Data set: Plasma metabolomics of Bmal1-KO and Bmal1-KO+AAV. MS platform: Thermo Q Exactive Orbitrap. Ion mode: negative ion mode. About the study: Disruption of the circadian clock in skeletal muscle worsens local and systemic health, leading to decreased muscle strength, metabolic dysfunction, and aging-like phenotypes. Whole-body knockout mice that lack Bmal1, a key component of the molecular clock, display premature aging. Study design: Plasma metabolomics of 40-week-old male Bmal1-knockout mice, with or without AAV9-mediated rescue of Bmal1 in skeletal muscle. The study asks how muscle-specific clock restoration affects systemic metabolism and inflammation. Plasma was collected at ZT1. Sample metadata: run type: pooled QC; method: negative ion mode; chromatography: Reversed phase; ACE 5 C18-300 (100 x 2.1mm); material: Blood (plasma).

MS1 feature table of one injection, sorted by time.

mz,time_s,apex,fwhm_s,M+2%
513.134,468,8.2e4,1,-
493.150,468,6.9e4,4,-
261.041,468,6.7e4,3,-
172.958,468,6.0e4,1,-
119.035,468,5.8e4,3,-
179.056,468,5.2e4,2,-
380.067,468,4.5e4,1,-
280.034,468,3.6e4,1,-
321.083,468,3.5e4,2,-
217.108,468,3.5e4,2,-
495.147,468,3.4e4,3,-
147.066,468,3.3e4,5,-
144.991,468,3.2e4,1,-
565.148,468,2.8e4,2,-
141.019,468,2.4e4,14,-
388.069,468,2.4e4,2,-
137.035,468,2.2e4,23,-
155.035,468,2.1e4,2,-
571.166,468,5.4e4,2,-
127.040,468,4.6e4,26,-
303.091,468,2.8e4,2,-
351.023,468,2.2e4,1,-
88.003,468,7.4e4,5,-
404.046,468,6.2e4,2,-
332.047,468,5.4e4,3,-
339.056,468,4.0e4,2,-
189.113,468,3.2e4,3,-
113.035,468,2.9e4,7,-
136.051,468,2.8e4,11,-
318.115,468,8.5e4,2,-
90.027,468,6.2e4,20,-
316.099,468,3.3e4,1,-
304.099,468,2.8e4,1,-
339.165,468,2.7e4,2,-
358.050,468,2.4e4,2,-
334.044,468,2.1e4,2,-
107.025,468,2.1e4,24,-
639.154,468,1.9e4,1,-
174.002,469,1.1e5,2,-
410.063,469,1.0e5,2,-
201.038,469,9.8e4,1,-
154.996,469,4.6e4,52,-
199.021,469,3.7e4,1,-
187.022,469,3.5e4,1,-
241.070,469,2.6e4,3,-
472.033,469,2.0e4,2,-
185.043,469,1.9e4,18,-
224.999,469,1.2e5,3,-
142.996,469,6.1e4,52,-
173.072,469,4.5e4,2,-
146.983,469,4.2e4,3,-
478.050,469,3.6e4,2,-
222.984,469,2.3e4,2,-
95.025,469,1.8e4,8,-
170.871,469,8.2e4,3,-
136.910,469,5.1e4,1,-
172.868,469,5.0e4,3,-
171.028,469,2.7e4,10,-
546.038,469,1.9e4,3,-
152.978,469,8.8e4,140,-
180.899,470,8.7e4,1,-
126.881,470,5.5e4,3,-
144.943,470,2.8e4,5,-
198.936,471,7.1e4,53,-
96.960,471,4.6e4,1,-
98.024,472,2.4e4,24,-
191.931,472,1.9e4,4,-
96.960,473,4.0e4,3,-
170.944,473,3.4e4,52,-
84.990,475,3.6e4,52,-
292.086,475,2.5e4,3,-
225.009,475,2.0e4,2,-
88.988,476,9.1e4,2,-
88.988,478,7.1e4,4,-
394.890,478,2.9e4,4,-
231.931,478,1.5e5,45,-
180.899,478,1.3e5,2,-
132.868,478,1.3e5,98,-
170.871,478,1.3e5,2,-
126.881,478,9.7e4,2,-
258.915,478,8.5e4,2,-
102.948,478,8.5e4,2,-
172.868,478,8.1e4,2,-
207.931,478,8.0e4,44,-
136.910,478,8.0e4,2,-
164.927,478,6.5e4,53,-
187.942,478,6.0e4,53,-
128.960,478,5.9e4,53,-
128.878,478,5.7e4,2,-
164.836,478,5.6e4,2,-
188.933,478,5.1e4,2,-
326.903,478,4.4e4,2,-
182.896,478,4.2e4,2,-
144.943,478,4.1e4,2,-
240.911,478,3.7e4,2,-
172.958,478,3.7e4,2,-
164.957,478,3.0e4,52,-
362.875,478,2.1e4,4,-
229.916,478,2.0e4,2,-
134.865,479,1.4e5,80,-
96.969,479,1.1e5,71,-
104.954,479,7.0e4,52,-
136.863,479,4.8e4,53,-
235.926,479,4.1e4,44,-
176.960,479,2.3e4,53,-
195.051,479,2.1e4,2,-
92.927,479,2.1e4,5,-
299.919,479,1.9e4,51,-
96.960,479,4.8e4,6,-
92.006,480,6.9e4,7,-
203.092,480,3.9e4,4,-
261.039,480,1.9e4,3,-
271.068,480,4.2e4,2,-
88.988,481,6.3e4,1,-
180.899,481,5.9e4,2,-
181.048,482,5.6e4,9,-
160.842,482,5.3e4,2,-
170.871,482,3.1e4,1,-
160.069,482,3.4e4,10,-
179.936,482,1.9e4,22,-
122.025,482,7.1e4,3,-
206.972,483,8.1e4,54,-
143.071,483,5.3e4,62,-
158.082,483,3.9e4,3,-
306.937,483,2.9e4,2,-
228.960,483,8.1e4,3,-
129.976,483,1.3e5,52,-
150.983,483,1.0e5,53,-
256.955,483,7.5e4,3,-
88.988,483,5.5e4,3,-
183.066,483,3.1e4,17,-
230.956,483,3.1e4,8,-
233.103,483,1.9e4,3,-
83.036,483,3.6e4,53,-
167.035,483,1.9e4,31,-
207.051,484,6.3e4,140,-
96.960,484,4.7e4,5,-
170.871,484,4.9e4,2,-
164.836,484,2.0e4,3,-
162.839,485,6.0e4,2,-
160.842,485,5.9e4,3,-
136.910,485,3.2e4,2,-
128.878,485,2.3e4,3,-
245.093,485,4.0e4,3,-
161.036,485,1.9e4,2,-
469.065,485,3.8e4,3,-
137.024,486,8.3e4,19,-
427.221,486,2.1e4,4,-
426.216,486,1.9e4,2,-
88.988,486,4.7e4,1,-
172.096,488,2.2e4,3,-
217.108,488,2.1e4,4,-
88.988,489,4.9e4,7,-
313.080,489,2.3e4,2,-
245.093,489,1.5e5,2,-
267.125,492,8.8e4,2,-
162.839,493,2.6e4,4,-
127.076,494,4.8e4,19,-
96.960,494,4.4e4,9,-
426.190,494,2.4e4,2,-
92.007,495,6.7e4,17,-
283.069,495,4.0e4,2,-
286.088,496,4.6e4,3,-
239.053,496,2.2e4,19,-
158.082,496,2.8e4,3,-
277.038,496,3.4e4,2,-
96.960,497,4.2e4,4,-
362.941,497,2.1e4,51,-
210.089,497,2.2e4,4,-
195.066,497,2.0e4,11,-
310.931,497,5.7e4,51,-
203.092,497,3.5e4,5,-
514.893,498,2.4e4,46,-
238.931,498,3.7e4,51,-
446.906,498,2.5e4,50,-
197.082,499,8.3e4,5,-
148.949,499,2.4e4,51,-
166.924,499,2.3e4,52,-
162.839,499,4.4e4,3,-
295.120,499,4.2e4,3,-
187.061,499,2.1e4,5,-
92.007,499,6.4e4,5,-
183.092,500,8.1e4,2,-
327.021,500,7.2e4,3,11
180.899,500,5.8e4,3,-
227.082,500,5.5e4,2,-
160.842,500,4.7e4,2,-
170.871,500,4.0e4,2,-
136.910,500,3.1e4,1,-
126.881,500,2.9e4,3,-
172.868,500,2.8e4,1,-
182.896,500,2.0e4,1,-
233.007,501,2.5e4,12,-
96.960,501,4.4e4,10,-
162.077,501,2.4e4,53,-
426.216,502,2.9e4,2,-
427.222,502,2.6e4,2,-
203.129,502,1.9e4,10,-
213.075,503,5.6e4,22,-
300.104,503,2.8e4,3,-
297.085,504,6.7e4,2,-
277.038,504,2.8e4,2,-
259.028,504,2.5e4,2,-
391.031,504,1.6e5,2,6
323.044,504,1.3e5,2,-
413.013,504,2.8e4,2,-
186.113,504,1.1e5,3,-
213.964,505,3.3e4,7,-
217.054,505,4.5e4,7,-
467.066,506,3.8e4,5,-
200.130,506,2.3e4,2,-
92.006,507,6.5e4,5,-
378.918,507,4.4e4,50,-
125.097,509,6.6e4,12,-
255.085,509,4.7e4,14,-
520.910,509,3.4e4,48,-
582.880,509,1.9e4,46,-
452.923,510,5.0e4,49,-
227.092,510,1.9e4,13,-
247.118,510,2.7e4,3,-
232.117,511,4.1e4,2,-
229.098,511,1.2e5,2,-
187.097,511,9.7e4,18,-
168.989,511,3.6e4,6,-
212.979,511,2.8e4,5,-
588.897,512,2.4e4,46,-
355.052,512,1.8e4,2,-
92.007,512,6.9e4,7,-
199.097,513,3.8e4,6,-
287.103,514,6.9e4,3,-
189.077,514,2.3e4,10,-
215.092,515,4.4e4,5,-
481.001,515,2.6e4,3,-
111.008,515,1.1e5,3,-
413.013,515,8.7e4,3,-
173.009,515,7.7e4,3,-
92.006,515,6.6e4,1,-
217.108,515,3.9e4,5,-
381.002,515,2.8e4,2,-
170.871,515,2.3e4,4,-
406.997,515,2.0e4,3,-
160.842,515,1.9e4,5,-
185.082,516,1.4e5,6,-
305.096,516,1.3e5,3,5
373.083,516,2.1e4,2,-
306.919,516,2.8e4,50,-
384.935,517,6.6e4,50,-
294.953,517,2.6e4,51,-
316.947,518,1.3e5,51,-
92.007,518,6.8e4,4,-
231.123,518,1.8e4,3,-
197.963,519,7.8e4,36,-
224.999,519,6.2e4,2,-
96.960,519,4.0e4,8,-
170.870,519,2.0e4,1,-
174.001,520,1.0e5,2,-
92.007,520,7.7e4,5,-
146.966,520,7.0e4,2,-
201.037,520,3.2e4,1,-
119.947,520,3.1e4,32,-
153.019,520,2.9e4,31,-
169.050,520,2.4e4,11,-
526.014,520,2.3e4,4,-
314.020,520,2.1e4,1,-
160.842,520,4.3e4,3,-
73.064,520,2.6e4,1,-
667.094,520,2.1e4,3,-
390.039,520,1.5e5,4,-
344.096,520,4.2e4,3,-
320.057,521,8.1e4,3,-
525.104,521,6.0e4,2,-
332.007,521,5.4e4,1,-
549.123,521,4.3e4,2,-
362.040,521,3.6e4,3,-
399.994,521,3.1e4,3,-
489.129,521,2.6e4,2,-
73.064,521,2.3e4,1,-
257.935,521,1.2e5,3,-
531.117,521,1.1e5,3,-
384.021,521,1.0e5,3,-
159.006,521,6.2e4,2,-
241.962,521,4.9e4,3,-
338.025,521,4.5e4,4,-
93.007,521,4.2e4,130,-
742.226,521,1.2e5,2,-
225.985,521,6.7e4,3,-
312.023,521,6.2e4,4,-
503.125,521,6.2e4,2,-
764.205,521,4.8e4,1,-
254.065,521,4.0e4,3,-
246.132,521,3.4e4,2,-
247.979,521,3.3e4,1,-
317.060,521,6.3e4,2,-
90.027,521,5.3e4,45,-
452.009,521,3.2e4,3,-
330.999,521,2.8e4,2,-
231.712,522,9.0e4,2,-
162.839,522,4.7e4,3,-
599.106,522,3.9e4,3,-
179.991,522,3.1e4,3,-
368.044,522,2.8e4,4,-
157.801,522,2.3e4,1,-
391.042,522,2.4e4,3,-
164.836,522,2.0e4,3,-
458.027,522,4.9e4,4,-
119.947,522,3.3e4,83,-
127.040,522,3.0e4,85,-
177.040,522,2.3e4,139,-
159.986,522,1.9e4,1,-
174.002,522,9.1e4,2,-
197.963,522,8.2e4,45,-
146.966,522,5.6e4,5,-
235.926,522,3.0e4,29,-
153.019,522,2.7e4,23,-
203.129,522,2.4e4,4,-
380.011,522,1.9e4,2,-
170.871,522,1.9e4,2,-
205.014,522,1.9e4,1,-
224.999,523,6.8e4,3,-
201.038,523,3.8e4,1,-
146.983,523,3.5e4,13,-
256.955,523,2.9e4,43,-
169.051,523,2.2e4,15,-
96.960,523,4.6e4,13,-
323.043,524,1.9e4,4,-
263.051,524,3.3e4,4,-
243.085,524,1.9e4,10,-
207.069,524,1.8e4,4,-
192.928,524,2.5e4,85,-
102.949,525,3.9e4,16,-
175.097,526,7.1e4,12,-
111.009,526,2.2e4,8,-
92.007,526,6.8e4,5,-
104.954,526,6.5e4,84,-
154.996,526,3.5e4,84,-
203.092,526,3.4e4,8,-
201.077,526,2.0e4,9,-
250.145,528,3.2e4,3,-
209.045,528,1.8e4,4,-
90.027,529,4.2e4,4,-
359.176,530,1.9e4,3,-
92.007,530,6.6e4,2,-
192.066,530,3.9e4,2,-
257.076,530,2.7e4,2,-
96.969,531,8.2e4,27,-
90.027,531,4.1e4,2,-
361.223,532,3.6e4,5,-
203.129,532,2.4e4,3,-
92.007,532,6.3e4,2,-
213.075,533,5.6e4,11,-
217.108,533,4.6e4,3,-
307.112,534,1.7e5,2,4
343.088,534,6.7e4,2,35
353.117,534,4.3e4,2,-
148.949,534,2.3e4,84,-
261.134,534,2.1e4,3,-
370.107,534,1.9e4,2,-
96.960,534,3.8e4,7,-
165.055,534,2.3e4,3,-
229.108,535,3.4e4,4,-
127.076,535,8.3e4,5,-
261.035,535,2.0e4,3,-
239.053,536,6.9e4,4,-
347.121,536,2.7e4,2,-
92.006,536,6.4e4,2,-
231.160,536,2.2e4,3,-
212.102,537,2.7e4,3,-
199.059,537,1.9e4,23,-
265.071,540,8.1e4,4,-
90.027,540,3.9e4,2,-
267.087,540,2.4e4,3,-
188.035,540,2.4e4,3,-
166.924,541,2.3e4,84,-
164.927,542,6.3e4,85,-
84.990,542,3.5e4,83,-
200.129,542,1.9e4,3,-
92.007,542,7.2e4,8,-
261.134,542,6.1e4,3,-
135.045,543,3.4e4,13,-
225.113,544,3.9e4,4,-
409.178,545,6.2e4,3,-
92.007,546,6.6e4,6,-
128.960,547,6.1e4,317,-
179.035,547,3.4e4,6,-
181.976,547,1.9e4,84,-
182.988,547,7.2e4,19,-
245.139,548,2.2e4,3,-
217.144,549,2.0e4,4,-
189.113,549,5.6e4,4,-
225.075,549,2.2e4,27,-
229.108,549,5.3e4,4,-
231.123,550,4.0e4,3,-
230.956,550,2.0e4,84,-
241.039,551,6.4e4,2,-
223.028,551,4.4e4,3,13
287.044,551,2.2e4,3,-
231.069,552,8.9e4,4,9
92.006,552,6.7e4,2,-
258.916,552,4.1e4,7,-
180.899,552,3.9e4,1,-
